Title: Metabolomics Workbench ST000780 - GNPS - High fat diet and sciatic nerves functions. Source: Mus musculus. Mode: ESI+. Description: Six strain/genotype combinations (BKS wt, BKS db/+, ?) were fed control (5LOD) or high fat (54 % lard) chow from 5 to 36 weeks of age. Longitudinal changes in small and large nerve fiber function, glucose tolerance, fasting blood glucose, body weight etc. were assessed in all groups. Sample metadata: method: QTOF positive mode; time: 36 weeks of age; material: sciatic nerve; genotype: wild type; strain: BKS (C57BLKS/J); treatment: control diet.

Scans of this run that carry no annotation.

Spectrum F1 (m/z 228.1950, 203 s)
55.0571   12
67.0579   14
81.0712   18
95.0858   23
109.1013   16
159.0893   11
175.1475   38
193.1559   23
211.1674   18
228.1936   100

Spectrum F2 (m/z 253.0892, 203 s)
59.0630   40
88.9359   2
114.9549   3
116.9679   69
134.9787   7
195.0350   100
253.0909   9

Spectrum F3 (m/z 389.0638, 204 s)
116.9685   29
134.9795   4
195.0355   100
371.0531   18
389.0620   8

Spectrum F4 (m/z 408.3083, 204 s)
81.0205   17
149.0221   10
178.1178   12
206.1513   11
220.1659   8
221.1747   78
250.1767   100
266.1725   37
362.3036   22
408.3062   50

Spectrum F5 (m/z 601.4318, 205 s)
59.0637   11
277.2560   1
336.2959   2
413.3220   23
481.2339   2
525.3720   7
541.2225   7
543.3822   2
599.5297   2
601.4330   100

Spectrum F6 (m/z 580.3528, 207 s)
116.9674   9
184.0735   11
185.0706   3
195.0348   100
395.3521   9
395.3631   2
457.2356   3
475.3130   10
562.4102   5
580.3472   32

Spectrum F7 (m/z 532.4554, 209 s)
100.1133   31
119.0879   3
120.9621   4
195.0319   6
323.2295   4
369.3338   9
409.3219   6
471.2768   27
473.2805   3
489.2920   100

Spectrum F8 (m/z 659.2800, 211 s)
89.0601   3
133.0857   4
177.1115   5
221.1448   4
526.9149   2
574.3715   6
637.2943   4
650.9604   7
650.9760   15
659.2833   100

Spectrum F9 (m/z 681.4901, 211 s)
73.0422   2
133.0832   3
471.2095   12
583.4640   3
621.2004   3
672.9805   11
681.4817   100

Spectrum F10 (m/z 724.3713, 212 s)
88.0756   16
236.2419   1
264.2723   10
365.3037   7
365.3275   5
365.3532   3
382.2962   4
464.4419   2
626.5074   6
724.3660   100

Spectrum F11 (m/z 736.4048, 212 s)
100.1136   7
195.0410   2
341.3056   2
359.3140   1
509.2298   1
630.3568   1
676.3820   10
736.4072   100

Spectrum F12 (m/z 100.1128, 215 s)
53.0418   3
55.0573   100
83.0881   72
100.1146   48

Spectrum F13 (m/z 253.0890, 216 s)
59.0628   41
88.9384   3
114.9509   3
116.9682   67
134.9795   6
195.0360   100
253.0883   13

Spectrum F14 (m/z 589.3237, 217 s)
59.0634   18
100.1107   2
195.0341   5
201.0404   10
231.0215   2
395.0683   24
395.2411   2
485.2893   4
529.2990   8
589.3198   100

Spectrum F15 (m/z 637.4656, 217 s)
195.0329   9
443.2370   10
443.4247   7
555.2538   8
575.3023   8
577.3826   10
579.4473   8
581.2489   7
628.9519   16
637.4581   100

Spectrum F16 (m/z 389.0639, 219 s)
116.9687   28
134.9789   4
195.0359   100
371.0531   20
389.0620   6

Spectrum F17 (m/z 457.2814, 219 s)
323.2245   100
341.2383   12
379.2466   2
397.2612   11
457.2812   79

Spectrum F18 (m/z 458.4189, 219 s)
55.0568   4
83.0876   6
100.1130   96
323.2255   27
324.2286   100
342.2349   9
397.2610   3
398.2676   20
423.3252   4
458.4140   57

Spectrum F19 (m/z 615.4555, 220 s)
133.0858   9
323.2206   5
398.2658   5
481.2111   32
495.2389   6
499.2335   6
555.2474   81
598.4149   5
606.9402   13
615.4544   100

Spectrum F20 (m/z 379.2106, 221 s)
149.0219   28
268.2711   12
269.2768   21
270.2748   18
280.0974   10
343.3104   15
344.3120   100
344.3351   10
361.3243   14
362.3252   83

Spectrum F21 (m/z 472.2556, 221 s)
127.9681   13
205.9982   39
338.1740   11
338.2050   100
338.2265   11
341.3108   49
356.2101   42
412.2383   35
454.2547   12
472.2491   92

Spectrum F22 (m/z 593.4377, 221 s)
89.0589   5
133.0885   4
175.1006   3
177.1140   6
184.0706   7
341.3392   4
414.2993   9
584.9241   21
584.9470   3
593.4412   100

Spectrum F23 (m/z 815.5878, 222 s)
323.2254   27
341.2372   3
397.2617   11
415.2729   6
457.2831   100
663.5190   9
681.5314   11
755.5658   42
815.5876   86

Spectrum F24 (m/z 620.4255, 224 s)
155.1098   11
184.0715   27
229.1422   22
392.2913   27
479.4118   20
537.2336   6
555.2755   20
585.3132   10
602.4033   8
620.4220   100

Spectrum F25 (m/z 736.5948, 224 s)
341.3046   39
342.3074   53
343.3111   32
359.3158   49
360.3183   80
361.3210   52
377.3443   42
378.2887   95
378.3452   27
557.4426   100

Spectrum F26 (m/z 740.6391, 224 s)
381.2963   98
382.3002   100

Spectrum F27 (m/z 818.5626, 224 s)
323.2253   22
341.2356   3
397.2604   6
459.2842   2
460.2556   74
478.2653   2
663.5136   3
755.5707   6
756.5669   4
818.5615   100

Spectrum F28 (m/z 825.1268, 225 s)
323.2267   5
341.2360   6
460.2624   5
466.3456   3
466.8180   100
467.3203   8
513.2626   25
531.2748   29
645.9681   74
646.4628   5

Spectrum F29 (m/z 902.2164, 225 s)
323.2242   16
397.2630   13
415.2642   5
663.5310   8
681.5310   17
690.5659   100
691.5613   4
723.0701   75
755.5670   21
902.2153   15

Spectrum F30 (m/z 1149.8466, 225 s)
663.5170   3
681.5292   4
755.5627   18
791.5430   100
1149.8475   10

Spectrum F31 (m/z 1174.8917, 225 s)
457.2804   25
458.2837   16
664.5153   3
755.5627   10
756.5692   20
815.5850   51
816.4730   3
816.5891   100
1114.8887   3

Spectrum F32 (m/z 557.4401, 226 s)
131.0031   3
223.0492   4
245.1580   9
323.2252   21
341.3051   3
378.2888   100
415.2723   10
557.4404   63

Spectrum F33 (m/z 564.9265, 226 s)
238.0258   26
323.2256   23
338.1949   38
338.2166   14
371.0539   41
385.7804   75
412.2289   26
423.3470   22
430.2410   47
564.9271   100

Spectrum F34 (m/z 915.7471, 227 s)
378.2883   43
557.4415   100
557.9420   3
736.5934   25
915.7475   2

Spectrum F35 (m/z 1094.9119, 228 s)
359.3138   3
360.3191   2
376.3412   4
377.3459   2
378.2896   23
557.4412   100
557.9434   11
736.5945   32
737.0944   4
915.7498   8

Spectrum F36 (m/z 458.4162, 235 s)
83.0872   5
100.1133   100
323.2247   13
324.2299   40
341.2320   2
342.2396   6
398.2661   8
458.4167   39

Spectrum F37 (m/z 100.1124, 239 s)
53.0420   4
55.0576   100
83.0873   72
100.1137   55

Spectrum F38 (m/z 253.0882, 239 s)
59.0633   48
88.9375   3
114.9555   3
116.9686   83
134.9781   6
152.9867   3
193.0026   2
195.0361   100
253.0878   8

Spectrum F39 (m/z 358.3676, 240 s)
91.0558   1
106.0840   1
152.0620   1
229.0408   1
247.0509   1
256.9617   4
263.1444   1
340.3579   6
341.0928   27
358.3663   100

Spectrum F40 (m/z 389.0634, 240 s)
116.9683   29
134.9787   4
195.0359   100
371.0514   22
389.0654   9

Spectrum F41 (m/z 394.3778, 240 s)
59.0633   100
100.1124   3
113.0583   3
133.0838   2
150.0228   4
195.1237   8
232.9827   7
292.9979   7
377.3177   7
394.3810   40

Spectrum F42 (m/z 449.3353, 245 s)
59.0630   100
59.0839   2
116.9684   3
195.0367   5
255.0052   5
273.0100   3
414.3273   11
430.9868   2
431.0190   2
449.3377   98

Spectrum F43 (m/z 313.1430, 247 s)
59.0619   5
91.0554   65
119.0892   6
119.1021   5
149.0233   100
205.0834   30
239.0673   9
295.2202   7
296.1940   5
313.1432   25

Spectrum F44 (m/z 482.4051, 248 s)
89.0628   5
133.0876   5
283.1753   22
369.3521   8
422.2975   9
422.3947   8
441.3326   41
465.3792   8
465.3997   4
482.4108   100

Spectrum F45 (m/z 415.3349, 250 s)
149.0733   35
239.0964   27
301.1538   30
303.0824   30
338.3071   100
355.0514   33
355.1073   33
379.3325   45
385.2529   34
397.3030   58

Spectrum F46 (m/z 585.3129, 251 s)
116.9693   11
134.9787   2
195.0353   100
585.3123   19

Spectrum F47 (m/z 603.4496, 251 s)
59.0627   10
338.3060   4
397.3621   2
415.3347   17
483.3272   3
499.2829   2
527.3759   3
543.3605   3
545.3986   7
603.4437   100

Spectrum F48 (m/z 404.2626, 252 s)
59.0620   4
88.0225   12
107.0778   10
116.0518   100
149.0226   11
369.2617   7
369.3012   95
369.3397   14
386.3504   7
387.3600   15

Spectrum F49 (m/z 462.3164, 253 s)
59.0645   71
100.1097   2
147.0687   9
297.9145   7
341.0169   12
341.0330   6
429.0840   47
445.1273   18
445.3774   18
462.3151   100

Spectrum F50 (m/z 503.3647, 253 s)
55.0576   5
88.0728   13
100.1137   100
116.0539   30
195.0355   29
323.2251   45
406.3330   8
416.2058   17
442.9859   44
443.2637   9

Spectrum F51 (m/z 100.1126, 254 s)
53.0416   3
54.8909   3
55.0575   100
83.0878   68
100.1144   51

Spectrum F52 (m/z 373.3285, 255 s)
57.0727   12
59.0649   18
71.0886   7
95.0874   8
130.0562   4
263.2350   19
272.9389   6
355.3201   79
356.1200   25
373.3236   100

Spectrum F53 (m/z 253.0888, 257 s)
59.0634   47
88.9380   3
114.9531   3
116.9686   72
134.9782   6
152.9883   3
195.0357   100
253.0882   12

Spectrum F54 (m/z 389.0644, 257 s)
116.9681   28
134.9791   4
195.0363   100
371.0545   19
389.0663   6

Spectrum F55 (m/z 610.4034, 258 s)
155.0102   6
173.0180   4
195.0346   5
355.0744   15
425.3966   100
438.3789   8
505.3561   19
505.3817   8
592.3964   37
610.3991   82

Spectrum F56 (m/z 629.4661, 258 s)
59.0604   34
146.9800   38
147.0623   27
355.0662   48
356.0689   100
372.1083   66
441.3449   53
509.2523   79
571.3946   47
629.4678   28

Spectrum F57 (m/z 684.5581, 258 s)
195.0381   3
341.0057   3
341.0210   3
355.0795   4
365.2286   7
365.2505   3
477.4088   5
667.4236   4
667.5304   21
684.5521   100

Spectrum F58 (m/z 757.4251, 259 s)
59.0620   9
71.0997   1
327.3620   5
757.4263   100

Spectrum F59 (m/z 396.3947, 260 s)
59.0627   29
71.0862   6
101.0595   8
101.0657   6
113.1308   6
149.0238   100
249.0811   6
309.0428   23
379.2099   32
396.3983   16

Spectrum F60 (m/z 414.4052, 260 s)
59.0630   100
88.0801   9
137.0673   4
209.1332   4
223.1346   5
232.9836   9
233.9879   6
293.0062   3
294.0070   22
414.3990   63
